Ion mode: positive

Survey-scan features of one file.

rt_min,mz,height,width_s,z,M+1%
17.75,469.930,3.8e1,4,-,-
17.75,573.512,3.5e1,5,-,-
17.75,563.532,3.1e1,4,-,-
17.75,700.683,2.9e1,6,-,-
17.75,523.512,2.4e1,5,-,-
17.75,720.736,2.2e1,4,-,-
17.75,486.501,9.1e0,6,-,-
17.76,326.880,2.5e1,4,-,-
17.76,173.087,1.4e1,4,-,-
17.77,615.564,4.0e1,10,-,-
17.77,663.656,3.0e1,4,-,-
17.77,510.520,2.8e1,6,-,-
17.77,682.640,2.2e1,4,-,-
17.77,507.478,2.0e1,5,-,-
17.77,559.515,1.8e1,5,-,-
17.78,524.523,3.9e1,4,-,-
17.78,129.994,3.6e1,6,-,-
17.78,413.271,2.8e1,6,-,-
17.78,730.711,2.6e1,3,-,-
17.78,518.481,2.1e1,4,-,-
17.78,145.993,2.0e1,4,-,-
17.78,597.522,1.7e1,3,-,-
17.78,567.573,3.7e1,4,-,-
17.78,609.618,3.5e1,11,-,-
17.79,530.855,1.9e1,5,-,-
17.82,107.965,4.2e1,3,-,-
17.82,102.037,3.0e1,3,-,-
17.83,124.963,2.8e1,3,-,-
17.83,246.878,3.7e1,2,-,-
17.83,399.824,2.9e1,4,-,-
17.83,202.015,1.4e1,5,-,-
17.84,145.936,3.5e1,8,-,-
17.87,479.732,2.1e1,5,-,-
17.87,355.834,1.5e1,3,-,-
17.87,109.973,1.4e1,4,-,-
17.88,293.863,3.4e1,6,-,-
17.88,139.927,1.6e1,4,-,-
17.89,129.963,1.6e1,4,-,-
17.89,143.927,1.3e1,2,-,-
17.89,273.899,1.3e1,3,-,-
17.89,130.016,1.0e1,5,-,-
17.89,411.791,9.3e0,4,-,-
17.90,180.997,2.2e1,3,-,-
17.90,102.096,1.7e1,11,-,-
17.92,144.992,3.0e1,2,-,-
17.92,277.871,1.6e1,3,-,-
17.92,151.951,1.1e1,5,-,-
17.92,187.961,1.0e1,6,-,-
17.93,262.865,3.1e1,7,-,-
17.93,109.026,1.9e1,10,-,-
17.93,105.963,1.3e1,3,-,-
17.93,204.971,8.1e0,6,-,-
17.94,242.896,4.1e1,4,-,-
17.94,183.991,3.1e1,6,-,-
17.94,199.996,1.7e1,3,-,-
17.94,148.477,1.7e1,4,-,-
17.94,153.009,2.1e1,7,-,-
17.94,103.961,1.3e1,3,-,-
17.94,100.016,8.0e0,5,-,-
17.94,136.970,5.1e0,4,-,-
17.95,144.988,3.2e1,7,-,-
17.95,146.982,2.5e1,11,-,-
17.95,217.866,1.6e1,3,-,-
17.95,136.468,1.2e1,11,-,-
17.96,406.805,1.9e1,5,-,-
17.97,108.963,8.1e0,4,-,-
17.97,290.891,6.1e0,4,-,-
17.98,260.885,3.5e1,3,-,-
17.98,180.998,2.1e1,7,-,-
17.98,291.878,1.3e1,7,-,-
17.98,202.013,1.1e1,4,-,-
17.98,334.801,8.1e0,4,-,-
17.98,150.460,5.1e0,4,-,-
17.99,127.460,1.5e1,8,-,-
17.99,321.897,1.1e1,6,-,-
17.99,100.932,6.1e0,3,-,-
17.99,380.804,5.1e0,5,-,-
18.00,169.987,4.1e1,6,-,-
18.00,263.877,3.9e1,5,-,-
18.00,149.959,3.8e1,9,-,-
18.00,163.998,2.4e1,4,-,-
18.00,525.720,2.0e1,5,-,-
18.00,410.792,1.5e1,8,-,-
18.00,254.864,1.1e1,4,-,-
18.00,510.717,1.0e1,4,-,-
18.00,273.916,7.1e0,5,-,-
18.01,183.996,2.8e1,4,-,-
18.01,129.959,1.6e1,5,-,-
18.01,598.648,1.1e1,13,-,-
18.01,193.933,9.1e0,3,-,-
18.02,464.733,1.1e1,4,-,-
18.02,199.993,1.0e1,5,-,-
18.03,512.837,2.4e1,6,-,-
18.03,334.793,1.3e1,3,-,-
18.03,114.075,5.1e0,5,-,-
18.04,276.909,3.2e1,5,-,-
18.05,480.726,3.5e1,7,-,-
18.05,138.001,9.0e0,6,-,-
18.05,283.898,6.3e0,5,-,-
18.05,133.931,5.1e0,4,-,-
